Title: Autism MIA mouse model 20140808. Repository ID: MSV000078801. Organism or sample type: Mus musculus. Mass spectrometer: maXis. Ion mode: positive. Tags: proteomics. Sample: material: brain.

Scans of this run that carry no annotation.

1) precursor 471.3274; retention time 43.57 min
(135.998;16) (146.116;14) (265.967;13) (270.978;13) (279.891;13) (390.255;17) (453.304;14) (466.493;13) (467.800;18) (468.367;16) (468.819;17) (469.302;14) (469.362;23) (471.327;100)

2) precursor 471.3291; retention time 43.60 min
(129.983;14) (142.932;12) (152.997;13) (160.820;13) (196.090;13) (209.012;13) (244.948;11) (265.960;13) (311.266;16) (373.173;18) (383.325;11) (415.281;16) (469.381;15) (471.330;100)

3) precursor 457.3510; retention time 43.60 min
(153.066;28) (172.122;44) (185.159;33) (243.109;27) (253.106;16) (354.099;27) (364.296;22) (394.994;17) (395.156;37) (417.382;32) (455.219;26) (455.287;22) (455.321;26) (457.347;100)

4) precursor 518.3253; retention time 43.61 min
(174.074;26) (211.174;23) (265.186;27) (279.133;23) (285.158;27) (290.143;23) (388.250;24) (397.294;24) (483.296;28) (485.813;28) (488.328;23) (515.354;48) (516.366;42) (518.319;100)

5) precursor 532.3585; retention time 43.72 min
(176.993;26) (256.280;32) (263.837;32) (289.344;21) (339.274;34) (395.908;23) (464.382;25) (475.239;27) (479.231;32) (503.310;22) (518.506;23) (525.293;21) (529.355;29) (532.360;100)

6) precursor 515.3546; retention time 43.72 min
(183.108;20) (194.054;26) (226.946;21) (309.808;21) (336.034;30) (336.111;26) (417.321;21) (467.210;21) (473.108;25) (482.283;26) (512.317;28) (513.341;47) (513.406;28) (515.351;100)

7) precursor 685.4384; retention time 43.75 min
(171.091;44) (216.140;65) (276.819;55) (307.681;52) (311.193;53) (351.220;55) (384.915;54) (419.942;53) (517.407;57) (578.690;45) (621.946;42) (676.764;55) (683.469;48) (685.433;100)

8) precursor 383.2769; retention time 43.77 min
(129.067;24) (135.113;21) (147.117;22) (147.953;24) (209.196;18) (227.954;21) (255.221;25) (270.167;18) (293.843;21) (311.280;18) (339.224;18) (381.253;41) (381.297;44) (383.276;100)

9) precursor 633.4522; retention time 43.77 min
(226.945;22) (244.164;26) (317.064;23) (362.932;34) (525.352;28) (565.362;71) (565.432;26) (578.703;23) (598.393;34) (598.893;26) (599.085;27) (631.258;28) (631.507;32) (633.447;100)

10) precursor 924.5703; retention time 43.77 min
(146.978;21) (541.438;11) (547.540;11) (552.960;13) (554.355;20) (569.449;16) (673.520;13) (675.513;14) (683.390;12) (797.508;18) (802.534;14) (856.578;15) (922.005;100) (923.010;34)

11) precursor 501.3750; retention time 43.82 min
(129.990;8) (158.963;9) (172.115;9) (226.949;9) (251.789;7) (362.932;9) (425.141;8) (457.322;7) (471.743;10) (484.303;8) (498.363;7) (499.220;7) (499.365;7) (501.378;100)

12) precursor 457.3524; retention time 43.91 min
(202.178;7) (288.256;7) (316.869;7) (387.858;5) (388.160;5) (408.686;8) (414.252;6) (415.285;7) (420.651;8) (425.736;9) (454.359;6) (455.177;7) (455.320;5) (457.347;100)

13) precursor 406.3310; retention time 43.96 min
(125.000;14) (135.116;14) (144.058;12) (171.994;11) (195.119;11) (208.059;14) (264.280;12) (322.258;15) (334.116;11) (360.322;18) (361.335;11) (362.068;11) (398.992;13) (406.326;100)

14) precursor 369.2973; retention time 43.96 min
(91.054;12) (105.071;14) (110.116;12) (124.953;14) (145.101;14) (203.166;13) (257.232;13) (286.267;14) (305.251;12) (327.246;13) (351.413;18) (366.919;15) (367.336;24) (369.297;100)

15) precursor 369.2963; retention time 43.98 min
(107.084;16) (135.109;17) (147.110;18) (170.124;20) (171.122;21) (184.072;18) (204.188;17) (216.852;18) (243.215;19) (259.229;16) (285.260;17) (286.247;16) (367.201;16) (369.296;100)

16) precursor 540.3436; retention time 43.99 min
(152.154;29) (188.108;25) (193.041;23) (216.003;25) (262.257;23) (270.981;26) (353.294;22) (502.842;26) (518.514;29) (526.432;27) (537.401;36) (538.338;100) (538.395;28) (540.347;72)

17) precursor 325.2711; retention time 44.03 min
(205.954;3) (266.156;7) (325.269;100)

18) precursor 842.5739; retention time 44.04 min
(146.984;40) (184.069;100) (595.474;35) (673.527;48) (699.536;43) (769.487;38) (780.557;33) (797.502;43) (807.969;31) (828.555;79) (832.575;49) (834.583;35) (839.570;44) (840.538;56)

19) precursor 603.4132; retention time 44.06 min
(164.980;42) (294.126;33) (361.331;34) (417.334;33) (517.370;61) (519.467;31) (532.350;42) (585.512;32) (591.880;41) (600.367;42) (601.371;51) (601.419;47) (601.462;68) (603.413;100)

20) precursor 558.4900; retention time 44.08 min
(157.941;17) (158.978;25) (226.940;20) (431.358;16) (524.291;16) (554.364;21) (554.864;32) (554.931;23) (555.378;100) (555.885;35) (556.248;17) (556.417;36) (556.890;24) (558.489;58)

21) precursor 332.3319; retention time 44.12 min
(49.968;4) (75.896;17) (145.096;19) (241.274;21) (270.150;20) (329.206;26) (332.329;100)

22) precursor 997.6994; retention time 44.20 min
(727.508;28) (755.499;21) (759.505;18) (769.487;30) (794.521;22) (816.567;20) (830.569;24) (832.579;28) (835.571;19) (857.537;22) (858.594;26) (859.571;32) (897.576;23) (997.688;100)

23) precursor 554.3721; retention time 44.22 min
(177.149;10) (184.068;7) (225.123;13) (313.266;7) (437.273;10) (457.314;7) (480.085;10) (518.322;7) (551.361;17) (551.638;10) (552.317;10) (552.368;15) (552.638;9) (554.375;100)

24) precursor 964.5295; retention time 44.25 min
(146.980;34) (184.074;37) (630.869;30) (643.477;52) (646.485;59) (705.181;31) (764.599;30) (769.475;41) (770.490;38) (773.506;79) (773.654;31) (828.545;100) (829.570;33) (832.583;85)

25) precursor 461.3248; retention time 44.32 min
(136.114;25) (158.962;17) (165.100;31) (347.169;22) (377.847;17) (420.308;21) (421.308;16) (440.337;20) (443.217;22) (455.555;17) (457.352;17) (458.339;17) (458.375;17) (461.322;100)

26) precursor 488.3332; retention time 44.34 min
(216.917;22) (222.917;24) (244.130;23) (305.964;28) (337.249;26) (363.253;27) (419.245;29) (421.293;24) (443.711;33) (485.342;21) (485.397;34) (486.278;25) (486.356;53) (488.333;100)

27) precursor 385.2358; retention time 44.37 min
(97.131;26) (114.088;19) (127.116;24) (128.093;28) (173.110;21) (230.196;20) (287.130;27) (315.188;26) (339.363;18) (382.299;23) (383.103;18) (383.259;20) (383.298;20) (385.236;100)

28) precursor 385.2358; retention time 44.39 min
(199.153;24) (324.335;10) (337.296;22) (338.340;26) (339.340;6) (357.233;26) (370.906;17) (383.246;11) (383.284;15) (383.383;19) (385.231;100)

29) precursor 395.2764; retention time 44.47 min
(173.136;39) (184.070;100) (225.072;27) (237.248;29) (264.274;35) (265.102;31) (319.309;21) (349.188;18) (350.691;28) (393.139;31) (393.200;75) (393.224;34) (393.292;33) (395.279;99)

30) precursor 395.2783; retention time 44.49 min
(196.971;14) (206.179;10) (215.041;9) (262.148;10) (264.264;14) (265.031;12) (316.679;9) (358.114;11) (369.377;9) (379.299;9) (379.330;10) (381.319;10) (393.202;11) (395.277;100)

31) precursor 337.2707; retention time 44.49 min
(173.076;23) (211.096;8) (277.174;12) (278.178;14) (310.149;14) (323.141;22) (334.171;15) (335.142;17) (335.248;16) (337.270;100)

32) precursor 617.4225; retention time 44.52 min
(114.095;12) (249.190;19) (301.225;14) (311.228;12) (313.259;18) (325.171;20) (371.931;16) (435.300;19) (494.128;12) (536.334;18) (553.382;15) (615.393;14) (615.556;17) (617.428;100)

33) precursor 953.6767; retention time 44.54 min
(131.104;16) (286.988;15) (312.306;16) (629.317;15) (693.444;21) (751.504;16) (757.523;15) (779.528;14) (816.575;14) (820.508;17) (820.679;16) (829.559;20) (951.177;17) (953.667;100)

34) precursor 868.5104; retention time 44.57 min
(184.075;93) (262.052;62) (326.959;57) (458.552;64) (503.338;54) (617.444;100) (618.465;67) (649.517;55) (741.453;58) (801.528;60) (802.529;57) (865.453;55) (865.607;59) (868.522;97)

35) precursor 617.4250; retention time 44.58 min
(166.052;14) (208.137;16) (219.092;18) (301.203;16) (302.216;15) (432.173;14) (531.225;17) (533.350;20) (571.337;18) (601.522;15) (614.835;16) (615.422;14) (615.496;19) (617.426;100)

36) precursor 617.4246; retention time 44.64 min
(220.962;26) (264.258;41) (392.048;31) (392.214;18) (409.209;24) (527.378;21) (578.398;16) (584.877;23) (613.495;20) (614.402;16) (615.334;18) (615.448;25) (615.514;32) (617.429;100)

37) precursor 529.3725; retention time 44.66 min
(109.100;29) (137.111;31) (142.937;29) (165.051;26) (169.842;25) (360.202;22) (362.697;19) (373.274;34) (385.259;27) (395.272;45) (395.727;24) (527.210;25) (527.432;28) (529.373;100)

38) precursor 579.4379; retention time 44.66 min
(154.022;27) (163.154;31) (301.209;24) (302.209;31) (310.916;40) (327.222;31) (373.278;33) (438.434;25) (489.301;27) (576.397;28) (577.360;27) (577.373;63) (577.481;29) (579.438;100)

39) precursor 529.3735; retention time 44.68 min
(86.060;10) (166.087;17) (254.136;18) (282.094;15) (286.789;16) (341.296;12) (377.218;18) (467.241;11) (469.358;13) (512.344;11) (526.360;18) (527.395;20) (527.469;18) (529.368;100)

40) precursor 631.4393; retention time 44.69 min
(275.197;23) (286.853;38) (293.169;22) (324.181;35) (326.696;25) (376.176;27) (474.035;30) (488.860;36) (545.370;25) (589.116;23) (627.447;27) (629.361;31) (629.422;31) (631.433;100)

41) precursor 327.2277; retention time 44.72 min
(86.992;21) (98.962;13) (113.999;17) (195.241;3) (200.145;29) (253.122;17) (289.141;18) (325.127;14) (325.155;18) (325.335;23) (325.370;9) (327.225;100)

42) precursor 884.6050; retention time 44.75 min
(57.952;39) (146.979;91) (184.070;64) (262.048;38) (283.023;45) (335.877;42) (401.996;39) (645.601;39) (699.518;100) (700.519;42) (881.558;41) (881.605;67) (882.607;92) (884.602;60)

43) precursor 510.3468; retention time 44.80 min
(163.113;15) (202.043;18) (313.280;17) (314.274;16) (321.160;13) (441.278;15) (443.126;18) (449.380;17) (474.308;18) (475.335;16) (477.327;19) (493.333;15) (507.308;13) (510.342;100)

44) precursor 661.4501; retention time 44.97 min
(131.103;13) (202.130;12) (209.136;16) (224.136;13) (250.160;12) (253.167;14) (277.842;17) (438.258;15) (512.822;12) (516.855;14) (521.490;12) (551.320;13) (658.744;12) (661.448;100)

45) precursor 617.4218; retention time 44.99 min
(175.128;20) (310.310;15) (337.162;18) (350.275;20) (537.395;16) (543.385;15) (553.411;17) (614.476;16) (615.331;16) (615.460;18) (615.480;15) (615.489;19) (615.564;19) (617.426;100)

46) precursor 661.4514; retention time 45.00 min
(129.094;11) (137.100;13) (184.076;13) (204.106;13) (260.163;14) (286.992;20) (348.227;13) (407.173;12) (437.281;14) (493.325;12) (615.364;14) (635.413;11) (657.577;14) (661.450;100)

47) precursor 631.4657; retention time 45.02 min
(265.164;49) (317.174;38) (325.264;38) (327.232;100) (328.236;76) (347.211;38) (406.238;43) (447.304;51) (570.369;46) (587.265;51) (628.923;40) (629.302;46) (629.388;79) (631.457;84)

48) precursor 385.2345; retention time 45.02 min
(221.773;12) (231.166;21) (241.201;44) (248.237;36) (287.120;34) (330.257;38) (338.339;25) (345.209;35) (370.265;33) (382.466;26) (383.221;30) (383.288;46) (383.326;40) (385.237;100)

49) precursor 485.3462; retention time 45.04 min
(216.053;22) (342.252;26) (345.153;23) (345.227;23) (421.287;51) (441.289;26) (442.297;15) (443.314;19) (482.239;16) (482.576;16) (483.234;32) (483.343;15) (483.390;20) (485.340;100)

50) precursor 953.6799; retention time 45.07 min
(201.128;16) (217.180;20) (294.962;16) (469.547;16) (728.397;17) (742.547;18) (753.587;15) (758.590;16) (767.532;17) (778.529;29) (790.492;22) (826.557;17) (951.569;17) (953.675;100)

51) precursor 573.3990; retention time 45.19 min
(261.176;24) (270.235;14) (300.183;12) (347.269;14) (443.380;15) (504.314;21) (528.396;16) (545.402;18) (555.375;11) (569.873;16) (570.332;24) (571.341;17) (571.405;12) (573.396;100)

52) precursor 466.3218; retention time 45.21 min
(327.213;8) (353.130;7) (395.219;7) (396.212;6) (399.206;8) (432.358;6) (453.541;6) (454.121;5) (463.226;9) (463.292;8) (463.367;6) (466.321;100)

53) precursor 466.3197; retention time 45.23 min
(397.840;7) (448.654;4) (451.333;7) (455.834;15) (462.892;10) (463.302;16) (464.167;8) (464.399;15) (466.321;100)

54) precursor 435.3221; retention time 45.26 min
(304.143;20) (356.335;15) (359.152;13) (368.150;18) (371.174;20) (371.788;8) (387.180;17) (425.435;3) (435.318;100)

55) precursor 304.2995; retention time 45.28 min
(91.051;62) (140.923;23) (206.822;12) (212.240;50) (217.080;26) (220.061;22) (262.183;36) (302.170;14) (304.304;100)

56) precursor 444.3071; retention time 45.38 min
(174.938;41) (177.173;45) (231.154;52) (259.233;50) (275.145;34) (341.018;46) (367.271;50) (375.224;30) (441.302;56) (441.354;43) (442.268;34) (442.332;46) (442.387;41) (444.306;100)

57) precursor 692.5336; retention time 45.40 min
(67.092;20) (184.073;100) (185.078;22) (263.163;19) (266.188;19) (272.161;17) (275.167;17) (286.190;20) (286.772;23) (290.682;20) (334.203;19) (349.195;19) (393.904;19) (692.526;29)

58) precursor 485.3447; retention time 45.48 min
(174.121;22) (200.066;19) (267.146;23) (331.164;13) (386.806;21) (427.337;31) (459.302;19) (481.449;5) (482.986;10) (483.333;26) (485.345;100)

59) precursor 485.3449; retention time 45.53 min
(165.046;16) (253.186;12) (353.321;18) (386.861;15) (397.187;14) (411.300;14) (426.701;12) (444.277;11) (459.302;17) (467.224;15) (482.808;17) (483.267;17) (483.306;14) (485.342;100)

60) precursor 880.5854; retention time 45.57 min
(146.985;61) (184.068;33) (204.191;26) (625.518;23) (671.498;25) (673.509;29) (697.529;30) (698.530;24) (700.555;26) (753.522;23) (810.618;29) (877.603;23) (878.569;49) (880.584;100)

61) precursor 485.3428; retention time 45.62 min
(219.177;25) (332.008;22) (382.240;19) (385.145;22) (410.767;22) (442.384;27) (449.329;15) (459.297;18) (462.802;31) (483.277;24) (483.386;23) (485.345;100)

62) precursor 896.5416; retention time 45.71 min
(146.982;87) (441.233;19) (643.472;30) (645.479;91) (646.490;45) (769.468;46) (770.478;20) (773.512;32) (826.537;25) (828.548;83) (829.555;61) (832.580;26) (894.521;38) (896.530;100)

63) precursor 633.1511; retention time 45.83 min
(206.134;26) (213.106;18) (264.268;26) (265.164;39) (286.029;27) (303.929;25) (362.924;19) (375.186;21) (402.236;32) (467.297;23) (597.413;28) (598.897;19) (631.354;19) (633.145;100)

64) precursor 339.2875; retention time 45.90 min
(167.076;97) (176.097;70) (198.184;100) (237.120;70) (239.847;55) (241.080;90) (334.866;70) (337.232;95) (337.335;100)

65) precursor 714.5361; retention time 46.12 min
(146.979;37) (184.072;100) (208.140;26) (281.184;24) (298.920;26) (354.327;24) (356.411;25) (507.419;23) (509.491;23) (568.878;22) (575.492;30) (655.470;28) (712.488;24) (714.543;87)

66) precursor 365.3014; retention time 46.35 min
(93.025;36) (149.136;36) (295.072;27) (345.209;16) (365.301;100)

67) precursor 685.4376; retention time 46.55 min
(146.980;6) (164.018;7) (245.138;7) (245.160;9) (251.171;7) (253.151;7) (320.177;7) (462.281;7) (562.885;7) (583.354;6) (641.432;7) (676.046;8) (682.919;7) (685.435;100)

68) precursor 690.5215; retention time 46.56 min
(125.001;27) (146.975;27) (184.074;100) (273.834;35) (294.174;29) (312.201;27) (344.814;29) (374.235;32) (482.371;27) (521.473;34) (547.466;38) (595.582;32) (687.443;47) (690.511;82)

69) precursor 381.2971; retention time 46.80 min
(104.915;11) (119.087;16) (149.127;22) (184.076;12) (221.046;23) (236.790;17) (310.178;18) (312.929;18) (322.003;21) (337.817;12) (362.202;15) (379.247;40) (381.299;100)

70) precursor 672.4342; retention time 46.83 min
(46.986;17) (104.097;23) (208.950;22) (211.094;22) (226.962;19) (249.174;19) (309.995;20) (311.253;19) (382.221;18) (517.331;19) (531.203;20) (567.078;17) (669.985;21) (672.438;100)

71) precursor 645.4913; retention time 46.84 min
(117.094;18) (227.117;13) (233.809;25) (314.245;15) (422.173;13) (454.193;20) (560.457;13) (580.336;18) (598.015;16) (634.429;13) (641.607;14) (642.418;13) (643.310;14) (645.484;100)

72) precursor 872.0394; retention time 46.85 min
(146.983;79) (478.330;45) (599.493;41) (698.485;35) (756.546;93) (757.472;31) (757.559;65) (782.561;100) (783.581;56) (824.539;55) (825.543;62) (850.525;32) (850.565;66) (854.577;64)

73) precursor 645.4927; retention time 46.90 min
(137.013;16) (226.943;16) (230.920;16) (365.739;15) (371.151;13) (372.160;14) (379.259;17) (450.167;16) (513.780;15) (533.348;13) (537.715;18) (546.377;15) (641.520;13) (645.489;100)

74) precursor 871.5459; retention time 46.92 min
(146.981;42) (599.497;25) (601.496;22) (724.474;32) (756.535;100) (757.547;41) (782.567;50) (783.569;48) (802.535;23) (824.540;74) (825.529;32) (850.552;40) (854.559;33) (868.561;31)

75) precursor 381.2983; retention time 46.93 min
(92.873;3) (242.830;3) (243.938;7) (266.029;4) (281.790;4) (288.823;5) (295.991;6) (343.990;7) (347.907;6) (378.853;4) (379.209;3) (379.259;14) (379.321;7) (381.295;100)

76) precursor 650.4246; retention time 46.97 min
(142.934;23) (226.951;17) (294.934;21) (349.901;25) (397.206;17) (507.888;17) (515.232;17) (516.244;17) (553.230;20) (616.368;16) (647.438;23) (647.515;31) (648.427;64) (650.422;100)

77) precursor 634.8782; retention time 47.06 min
(158.963;54) (226.948;96) (229.216;25) (311.932;24) (333.788;44) (362.922;100) (430.902;47) (598.889;34) (604.034;30) (611.618;28) (613.399;37) (632.423;57) (632.463;37) (632.556;35)

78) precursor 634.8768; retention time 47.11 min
(158.964;100) (226.947;93) (242.983;39) (302.981;28) (362.926;56) (377.262;35) (408.238;27) (430.915;51) (431.914;31) (439.159;29) (566.892;29) (570.247;30) (632.429;47) (632.462;32)

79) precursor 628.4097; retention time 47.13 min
(90.979;19) (121.927;19) (146.982;24) (226.958;77) (362.931;59) (430.920;19) (432.911;24) (436.854;19) (574.500;19) (592.323;21) (625.430;31) (625.912;22) (626.423;22) (628.410;100)

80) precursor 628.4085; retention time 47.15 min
(218.925;20) (226.951;50) (292.237;28) (319.200;21) (357.133;20) (362.937;20) (419.238;22) (430.918;30) (488.866;20) (552.504;20) (571.396;21) (594.337;29) (626.437;23) (628.411;100)

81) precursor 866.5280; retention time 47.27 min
(146.980;84) (162.957;28) (551.506;31) (573.480;30) (756.552;100) (770.834;35) (782.571;63) (783.581;34) (824.537;33) (825.549;45) (850.558;28) (863.604;37) (864.551;40) (866.529;44)

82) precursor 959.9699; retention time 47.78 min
(479.327;31) (547.834;30) (586.687;40) (677.852;33) (771.891;34) (805.095;30) (814.187;35) (825.649;40) (827.026;32) (851.143;37) (935.963;31) (950.013;30) (957.548;29) (959.963;100)

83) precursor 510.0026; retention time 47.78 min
(125.097;47) (334.102;47) (339.287;100) (344.224;51) (380.789;53) (385.450;51) (393.751;47) (431.000;47) (457.978;48) (461.756;53) (465.056;50) (468.829;55) (472.763;66) (476.541;51)

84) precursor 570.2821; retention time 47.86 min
(155.098;48) (381.863;57) (385.274;100) (389.305;73) (415.269;61) (469.289;55) (488.271;48) (493.779;52) (496.141;56) (505.781;49) (518.738;54) (536.698;55) (540.380;51) (561.193;52)

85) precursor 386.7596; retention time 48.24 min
(107.086;42) (264.869;52) (300.918;45) (324.880;49) (334.396;49) (340.416;53) (344.866;41) (346.385;42) (346.897;87) (351.884;48) (353.329;47) (364.903;100) (372.287;50) (383.247;54)

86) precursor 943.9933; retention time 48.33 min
(186.094;50) (645.724;59) (648.648;39) (659.756;51) (696.643;100) (720.194;77) (740.068;50) (802.581;50) (850.580;72) (852.657;35) (854.487;38) (858.637;39) (868.535;82) (927.815;50)

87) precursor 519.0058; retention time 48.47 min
(344.859;28) (376.991;28) (436.354;30) (442.498;27) (448.828;34) (468.153;36) (480.290;29) (492.009;32) (495.748;36) (498.490;80) (499.000;54) (504.236;30) (507.499;100) (509.995;32)

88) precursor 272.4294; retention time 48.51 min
(172.951;37) (190.942;40) (198.924;35) (212.928;43) (216.943;61) (220.936;35) (228.963;37) (229.964;49) (232.932;57) (234.953;100) (242.955;37) (246.957;36) (254.891;44) (257.972;49)

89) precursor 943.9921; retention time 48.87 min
(233.767;24) (513.381;19) (617.818;28) (690.773;24) (734.787;18) (752.666;19) (763.643;24) (810.781;40) (814.954;23) (852.629;27) (869.298;37) (898.686;20) (907.661;20) (943.994;100)

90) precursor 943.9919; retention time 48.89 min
(226.123;21) (391.199;16) (746.693;27) (772.704;24) (791.583;21) (794.786;25) (810.690;24) (828.760;28) (853.087;22) (866.574;18) (897.404;18) (902.989;22) (940.238;18) (943.991;100)

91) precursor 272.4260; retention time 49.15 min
(140.919;38) (198.927;37) (216.944;97) (221.931;40) (222.946;40) (230.942;37) (232.922;37) (234.951;100) (235.896;33) (239.959;37) (242.923;51) (248.926;38) (260.965;34) (269.914;50)
